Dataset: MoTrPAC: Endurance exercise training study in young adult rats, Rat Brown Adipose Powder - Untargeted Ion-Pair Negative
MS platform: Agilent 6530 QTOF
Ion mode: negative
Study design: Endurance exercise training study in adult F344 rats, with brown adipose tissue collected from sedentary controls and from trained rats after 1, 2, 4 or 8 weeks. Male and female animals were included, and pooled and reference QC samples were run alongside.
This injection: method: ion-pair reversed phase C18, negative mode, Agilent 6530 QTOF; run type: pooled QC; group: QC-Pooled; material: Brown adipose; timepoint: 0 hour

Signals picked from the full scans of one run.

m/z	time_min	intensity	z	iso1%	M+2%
619.112	2.43	1.9e3	-	-	-
388.052	2.44	6.8e3	-	-	-
487.132	2.44	4.2e3	-	-	-
517.041	2.44	3.6e3	-	-	-
478.141	2.44	3.3e3	-	-	-
464.038	2.44	3.2e3	-	-	-
499.068	2.44	3.0e3	-	-	-
308.045	2.44	2.6e3	-	-	-
611.178	2.44	2.5e3	-	-	-
472.126	2.44	2.4e3	-	-	-
770.188	2.44	2.4e3	-	-	-
111.021	2.44	2.3e3	-	-	-
625.131	2.44	2.3e3	-	-	-
542.133	2.44	2.0e3	-	-	-
490.098	2.44	1.9e3	-	-	-
681.144	2.44	1.9e3	-	-	-
360.998	2.46	7.8e3	-	-	-
115.921	2.46	3.5e3	-	-	-
699.116	2.46	3.3e3	-	-	-
705.135	2.46	2.7e3	-	-	-
512.080	2.46	2.4e3	-	-	-
554.127	2.46	2.4e3	-	-	-
646.020	2.46	2.1e3	-	-	-
687.161	2.46	1.9e3	-	-	-
359.003	2.47	6.9e3	-	-	-
325.065	2.47	6.0e3	-	-	-
546.041	2.47	5.0e3	1	22	39
628.045	2.47	4.0e3	-	-	-
446.066	2.47	3.9e3	-	-	-
528.069	2.47	3.5e3	-	-	-
610.070	2.47	2.7e3	-	-	-
217.854	2.47	2.5e3	-	-	-
382.981	2.47	2.1e3	-	-	-
781.116	2.47	2.1e3	-	-	-
534.085	2.49	4.6e3	-	-	-
441.006	2.49	3.5e3	-	-	-
401.051	2.49	3.0e3	-	-	-
494.072	2.49	2.7e3	-	-	-
412.068	2.49	2.2e3	-	-	-
345.991	2.49	2.0e3	-	-	-
588.025	2.49	1.9e3	-	-	-
483.052	2.49	1.9e3	-	-	-
505.032	2.49	1.8e3	-	-	-
423.031	2.51	2.6e3	-	-	-
710.045	2.51	2.3e3	-	-	-
516.989	2.51	2.0e3	-	-	-
506.022	2.51	1.9e3	-	-	-
652.056	2.51	1.9e3	-	-	-
523.007	2.51	1.8e3	-	-	-
427.995	2.51	1.7e3	-	-	-
367.974	2.51	1.7e3	-	-	-
456.995	2.52	5.0e3	1	30	-
482.981	2.52	3.4e3	-	-	-
143.992	2.52	2.8e3	-	-	-
494.938	2.52	2.0e3	-	-	-
650.930	2.52	2.0e3	-	-	-
218.007	2.52	1.8e3	-	-	-
480.985	2.54	6.4e3	-	-	-
640.968	2.54	2.4e3	-	-	-
531.980	2.54	1.8e3	-	-	-
352.947	2.54	1.7e3	-	-	-
538.998	2.56	4.9e3	-	-	-
158.939	2.56	4.7e3	-	-	-
236.972	2.56	4.7e3	-	-	-
476.965	2.56	3.8e3	-	-	-
562.985	2.56	3.3e3	-	-	-
505.000	2.56	2.6e3	-	-	-
554.872	2.56	1.8e3	-	-	-
621.001	2.57	3.1e3	-	-	-
580.984	2.57	3.0e3	-	-	-
387.027	2.57	2.7e3	-	-	-
534.923	2.57	2.6e3	-	-	-
658.940	2.57	2.3e3	-	-	-
587.005	2.57	2.0e3	-	-	-
644.988	2.57	1.9e3	-	-	-
662.992	2.57	1.8e3	-	-	-
596.957	2.57	1.8e3	-	-	-
522.970	2.57	1.7e3	-	-	-
141.017	2.59	8.6e3	-	-	-
474.968	2.59	8.3e3	-	-	-
299.006	2.59	8.1e3	-	-	-
374.993	2.59	6.6e3	-	-	-
392.965	2.59	4.5e3	-	-	-
316.979	2.59	4.0e3	-	-	-
574.949	2.59	3.7e3	1	37	99
416.978	2.59	3.3e3	-	-	-
545.015	2.59	3.3e3	-	-	-
592.939	2.59	2.7e3	-	-	-
656.954	2.59	2.5e3	-	-	-
532.924	2.59	2.4e3	-	-	-
632.957	2.59	2.3e3	-	-	-
410.941	2.59	1.9e3	-	-	-
314.872	2.59	1.8e3	-	-	-
610.906	2.59	1.8e3	-	-	-
632.890	2.59	1.8e3	-	-	-
556.970	2.61	8.3e3	1	16	40
463.012	2.61	8.0e3	-	-	-
638.972	2.61	4.3e3	-	-	-
422.998	2.61	3.8e3	-	-	-
714.958	2.61	2.9e3	1	27	-
720.974	2.61	2.8e3	-	-	-
492.944	2.61	2.5e3	-	-	-
616.921	2.61	2.4e3	-	-	-
296.900	2.61	2.4e3	-	-	-
305.023	2.61	2.3e3	-	-	-
291.989	2.61	2.3e3	-	-	-
378.904	2.61	2.1e3	-	-	-
447.920	2.61	2.0e3	-	-	-
732.930	2.61	2.0e3	1	65	87
436.946	2.61	1.8e3	-	-	-
434.950	2.62	3.3e3	-	-	-
598.957	2.62	2.6e3	-	-	-
396.875	2.62	2.2e3	-	-	-
680.959	2.62	1.8e3	-	-	-
478.984	2.62	1.8e3	-	-	-
692.915	2.62	1.8e3	1	66	-
498.983	2.64	3.8e3	1	26	-
400.978	2.64	2.8e3	-	-	-
550.952	2.64	2.0e3	-	-	-
435.964	2.64	1.9e3	-	-	-
652.916	2.64	1.9e3	-	-	-
318.975	2.64	1.8e3	-	-	-
529.922	2.64	1.8e3	-	-	-
398.982	2.66	7.0e3	-	-	-
510.935	2.66	2.8e3	-	-	-
550.891	2.66	2.4e3	1	34	78
394.962	2.66	2.3e3	-	-	-
614.923	2.66	2.0e3	-	-	-
368.920	2.66	1.8e3	-	-	-
511.952	2.66	1.8e3	-	-	-
574.838	2.66	1.7e3	-	-	-
518.950	2.67	2.0e3	-	-	-
450.921	2.67	1.9e3	-	-	-
232.870	2.69	2.4e3	-	-	-
514.957	2.72	2.0e3	-	-	-
429.949	2.72	1.8e3	-	-	-
370.921	2.76	2.0e3	-	-	-
338.998	2.84	1.8e3	-	-	-
440.969	2.86	1.9e3	-	-	-
305.023	2.97	2.8e3	-	-	-
287.050	2.97	2.4e3	-	-	-
129.061	3.01	4.7e3	-	-	-
387.117	3.09	3.0e3	-	-	-
59.014	3.19	2.2e3	-	-	-
358.945	3.21	1.9e3	-	-	-
558.963	3.24	2.1e3	-	-	-
480.985	3.26	4.5e3	1	29	-
276.941	3.26	2.2e3	-	-	-
440.964	3.26	2.2e3	-	-	-
982.997	3.29	7.6e3	-	-	-
966.000	3.29	5.6e3	-	-	-
1079.941	3.29	5.1e3	-	-	-
1062.019	3.29	5.0e3	-	-	-
1155.979	3.29	4.0e3	-	-	-
1035.938	3.29	3.8e3	-	-	-
505.001	3.29	2.7e3	-	-	-
598.956	3.29	2.6e3	-	-	-
955.971	3.29	2.6e3	-	-	-
1157.975	3.29	1.7e3	-	-	-
1122.961	3.29	1.7e3	-	-	-
516.955	3.31	4.3e3	-	-	-
340.995	3.31	2.9e3	-	-	-
580.986	3.31	1.9e3	-	-	-
352.946	3.31	1.8e3	-	-	-
540.972	3.31	1.7e3	-	-	-
400.979	3.32	2.4e3	-	-	-
447.921	3.32	2.1e3	-	-	-
296.901	3.32	1.8e3	-	-	-
436.947	3.32	1.8e3	-	-	-
522.970	3.32	1.7e3	-	-	-
482.980	3.34	1.9e3	-	-	-
492.944	3.34	1.8e3	-	-	-
610.905	3.34	1.8e3	-	-	-
158.939	3.37	5.4e3	-	-	-
334.977	3.37	2.6e3	-	-	-
365.919	3.37	2.1e3	-	-	-
616.929	3.37	1.7e3	-	-	-
412.933	3.39	2.3e3	-	-	-
518.951	3.41	2.0e3	-	-	-
511.951	3.41	1.9e3	-	-	-
435.964	3.47	2.1e3	-	-	-
440.969	3.49	2.2e3	-	-	-
291.989	3.51	3.4e3	-	-	-
529.924	3.57	2.6e3	-	-	-
249.979	3.57	2.3e3	-	-	-
431.079	3.57	1.9e3	-	-	-
267.934	3.57	1.8e3	-	-	-
349.077	3.59	4.3e3	-	-	-
429.949	3.59	2.4e3	-	-	-
465.017	3.59	2.0e3	-	-	-
507.067	3.59	1.9e3	-	-	-
118.926	3.59	1.8e3	-	-	-
347.946	3.59	1.8e3	-	-	-
443.036	3.61	4.1e3	-	-	-
406.993	3.61	2.1e3	-	-	-
557.137	3.61	1.8e3	-	-	-
535.154	3.62	3.9e3	1	26	-
425.063	3.62	3.9e3	-	-	-
383.014	3.62	2.1e3	-	-	-
440.027	3.62	1.9e3	-	-	-
